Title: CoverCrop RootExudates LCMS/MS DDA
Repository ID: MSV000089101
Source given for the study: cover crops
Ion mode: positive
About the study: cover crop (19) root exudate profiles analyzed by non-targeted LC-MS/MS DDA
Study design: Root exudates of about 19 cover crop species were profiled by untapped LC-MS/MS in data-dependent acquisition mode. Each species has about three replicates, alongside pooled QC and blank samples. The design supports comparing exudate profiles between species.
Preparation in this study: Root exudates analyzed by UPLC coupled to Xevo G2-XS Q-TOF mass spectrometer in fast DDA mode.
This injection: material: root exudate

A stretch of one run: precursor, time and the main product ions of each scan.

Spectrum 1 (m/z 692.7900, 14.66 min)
158.988=49
187.150=63
223.888=66
413.180=51
505.334=100
573.134=61
592.404=46
653.543=46

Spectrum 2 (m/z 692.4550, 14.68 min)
413.276=5
435.274=3
549.068=3
611.963=3
620.254=3
630.576=4
692.465=100

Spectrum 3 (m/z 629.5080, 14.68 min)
133.085=38
373.285=100
427.926=56
473.430=48
476.576=46
499.447=48
516.294=52
529.466=63
573.078=40
573.240=37
603.291=50
618.000=42

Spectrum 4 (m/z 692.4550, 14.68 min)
97.103=4
319.117=4
359.114=4
448.293=4
541.801=4
606.337=4
626.414=4
633.423=3
649.934=4
677.445=4
692.460=100

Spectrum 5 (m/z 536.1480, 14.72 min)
147.070=42
148.067=13
167.185=8
221.087=9
223.064=7
281.046=63
281.059=46
281.297=42
282.280=100
299.303=33
299.314=19
326.966=9
415.026=8
415.041=33

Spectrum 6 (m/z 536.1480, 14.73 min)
147.065=12
147.073=13
281.047=90
281.066=13
281.304=25
282.053=33
282.278=100
282.297=40
299.301=74
299.318=29
299.328=32
341.017=23
342.021=11
504.414=11

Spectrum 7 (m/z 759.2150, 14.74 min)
281.052=100
282.056=81
327.964=19
342.027=30
371.104=58
416.033=56
429.111=36
430.097=30
431.089=33
503.116=39
504.106=24
531.345=25
719.552=20
739.519=34

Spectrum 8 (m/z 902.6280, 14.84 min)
159.136=18
278.248=13
416.944=19
445.019=9
589.061=9
628.554=12
714.802=13
726.400=16
782.262=10
861.091=12
902.635=100

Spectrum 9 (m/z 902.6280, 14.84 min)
441.406=17
543.489=19
583.400=24
725.333=17
780.742=36
787.027=30
817.869=19
856.887=32
902.636=100

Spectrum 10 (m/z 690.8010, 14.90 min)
161.089=70
176.137=67
283.297=80
289.158=60
361.223=63
365.254=70
409.254=67
435.344=67
475.815=67
513.313=100
637.406=67

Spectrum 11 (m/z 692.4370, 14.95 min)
74.103=67
133.099=100
255.231=35
255.239=32
269.244=32
328.908=44
424.274=42
537.299=32
579.043=32
675.492=32

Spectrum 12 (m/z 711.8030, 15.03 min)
260.156=28
543.138=26
586.485=24
593.586=30
639.672=24
666.459=100
672.468=37

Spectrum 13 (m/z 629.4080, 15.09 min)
133.084=58
213.010=71
275.052=68
329.062=90
352.928=100
372.736=81
403.285=65
528.959=90
582.514=68

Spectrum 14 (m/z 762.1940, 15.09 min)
221.088=58
222.082=27
225.053=27
281.057=33
283.053=69
285.037=34
355.070=48
357.070=28
358.077=63
373.089=38
429.108=34
431.093=83
507.108=100
740.830=48

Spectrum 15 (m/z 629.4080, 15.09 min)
235.248=79
415.248=69
454.178=62
588.246=100

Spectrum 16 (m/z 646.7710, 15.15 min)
186.121=85
250.896=54
331.148=46
335.216=51
368.050=51
390.144=46
420.188=79
453.255=72
477.067=51
575.387=51
589.395=49
599.375=46
602.347=51
646.765=100

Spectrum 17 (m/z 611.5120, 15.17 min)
138.130=40
164.109=44
177.109=40
229.151=44
249.113=47
337.237=44
355.081=87
459.117=56
524.983=40
552.472=44
569.310=100
584.560=89

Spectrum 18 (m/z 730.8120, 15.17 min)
175.127=29
241.195=29
278.167=27
377.339=100
402.225=43
507.364=53
508.360=33
510.319=50
555.569=36
570.482=29
629.618=29
726.265=30

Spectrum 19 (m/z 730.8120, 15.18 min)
286.064=38
359.215=100
372.804=62
429.438=38
449.293=55
471.955=44
487.328=45
532.229=55
547.324=45
552.465=36
559.471=45
602.461=44
618.473=78
661.722=44

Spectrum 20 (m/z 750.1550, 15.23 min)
117.070=7
241.197=7
321.991=9
409.096=17
577.782=10
668.986=8
674.650=11
705.536=9
739.513=13
750.166=100

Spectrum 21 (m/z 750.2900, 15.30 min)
215.782=51
233.118=32
496.830=42
534.401=30
723.196=100

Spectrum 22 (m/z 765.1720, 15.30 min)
240.179=6
281.058=8
283.263=7
468.177=6
486.331=6
555.909=5
577.641=7
622.429=6
659.610=8
671.087=6
721.471=6
726.064=9
750.869=6
765.183=100

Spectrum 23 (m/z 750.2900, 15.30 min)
255.232=45
297.166=100
312.302=36
351.221=38
355.261=96
496.085=40
579.904=43
631.928=47
668.974=36
704.481=36
722.445=51

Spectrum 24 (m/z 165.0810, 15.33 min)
58.064=5
80.048=6
83.057=5
83.064=14
83.070=20
107.057=6
124.088=100
125.093=6
139.051=5
148.087=6
148.113=6
165.079=6

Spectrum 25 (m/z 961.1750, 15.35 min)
323.170=3
627.927=4
636.811=2
645.504=3
649.391=2
734.159=4
895.826=3
961.166=100

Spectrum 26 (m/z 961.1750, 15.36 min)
515.931=4
812.069=9
920.948=4
921.536=3
961.165=100

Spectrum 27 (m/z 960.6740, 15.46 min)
329.106=12
333.146=11
341.130=14
419.298=15
463.297=14
465.214=11
561.498=14
824.870=11
846.840=12
876.623=23
880.724=20
960.666=100

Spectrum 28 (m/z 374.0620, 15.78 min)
74.052=8
162.058=6
210.146=7
219.020=6
266.998=29
267.011=15
268.000=100
269.003=48
280.151=5
283.049=5
288.944=6
289.079=6
340.046=7
356.067=7

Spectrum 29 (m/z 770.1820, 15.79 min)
158.083=5
263.178=13
343.138=5
423.806=5
447.285=13
598.495=5
603.920=8
688.919=5
729.904=6
734.472=6
770.187=100

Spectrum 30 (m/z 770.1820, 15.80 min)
214.161=7
243.207=5
265.204=5
457.078=12
509.077=6
514.947=6
541.984=5
629.100=18
688.961=5
716.390=5
756.135=5
770.186=100

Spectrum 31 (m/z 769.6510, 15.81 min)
219.055=48
248.174=69
369.349=52
562.866=71
564.357=100
616.445=67
623.925=43
688.942=57

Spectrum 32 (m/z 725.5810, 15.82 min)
306.216=4
639.445=4
670.979=4
685.278=6
685.437=100
686.437=12

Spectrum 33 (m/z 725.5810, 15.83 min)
289.128=4
365.216=5
418.943=5
439.057=3
447.133=4
567.008=6
613.292=5
664.616=7
685.437=100
686.406=4
686.448=14
725.588=8

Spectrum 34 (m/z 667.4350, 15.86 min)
233.918=77
335.216=77
345.023=51
373.085=63
506.326=63
584.956=60
603.354=100

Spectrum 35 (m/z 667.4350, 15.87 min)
97.100=62
185.131=79
271.049=69
282.998=62
305.146=100
363.044=62
389.184=72
626.349=100

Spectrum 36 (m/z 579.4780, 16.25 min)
189.046=14
190.057=11
274.024=10
301.075=10
301.088=10
314.318=10
343.227=14
357.045=10
367.183=13
429.200=16
432.198=18
579.484=100

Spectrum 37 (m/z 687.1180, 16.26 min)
133.091=43
305.182=98
345.187=60
359.070=60
439.210=40
587.457=45
604.400=51
620.165=49
666.223=38
670.714=100

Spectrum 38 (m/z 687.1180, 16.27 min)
133.084=43
207.012=100
257.257=93
278.191=41
302.177=55
309.990=43
330.966=38
355.134=43
422.343=36
432.922=32
464.250=55
501.305=34
546.092=38
660.384=32

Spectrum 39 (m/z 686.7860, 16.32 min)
133.083=10
205.090=21
217.946=9
333.167=11
336.337=9
395.124=11
477.248=10
550.940=9
638.012=13
646.464=10
646.599=23
660.381=9
686.790=100

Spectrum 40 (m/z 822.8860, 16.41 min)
257.071=100
283.270=67
357.210=74
434.408=96
467.116=81
600.964=74
685.447=78
800.221=67
809.100=74

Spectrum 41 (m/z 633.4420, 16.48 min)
120.994=98
226.943=47
226.962=38
243.953=100
281.081=85
299.117=43
327.275=53
360.937=38
362.937=43
497.067=47

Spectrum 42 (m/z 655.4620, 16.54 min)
264.930=89
427.067=67
436.915=70
572.958=89
589.418=67
615.579=100

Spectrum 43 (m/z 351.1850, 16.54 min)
212.005=10
213.011=8
229.035=13
269.064=16
270.061=100

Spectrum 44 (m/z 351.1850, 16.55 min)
212.007=11
213.003=7
229.035=12
268.063=5
269.065=21
270.061=100

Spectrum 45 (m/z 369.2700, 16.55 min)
122.977=5
124.083=5
124.090=11
146.987=6
165.124=5
170.993=6
213.010=8
229.035=22
246.062=10
257.174=5
270.061=100
271.063=6
311.092=30
325.238=6

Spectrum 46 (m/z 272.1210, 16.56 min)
121.078=6
148.084=16
148.092=22
149.068=8
149.076=6
172.092=9
172.939=6
189.118=7
203.141=7
214.118=6
229.135=10
230.142=100
231.120=30
231.138=9
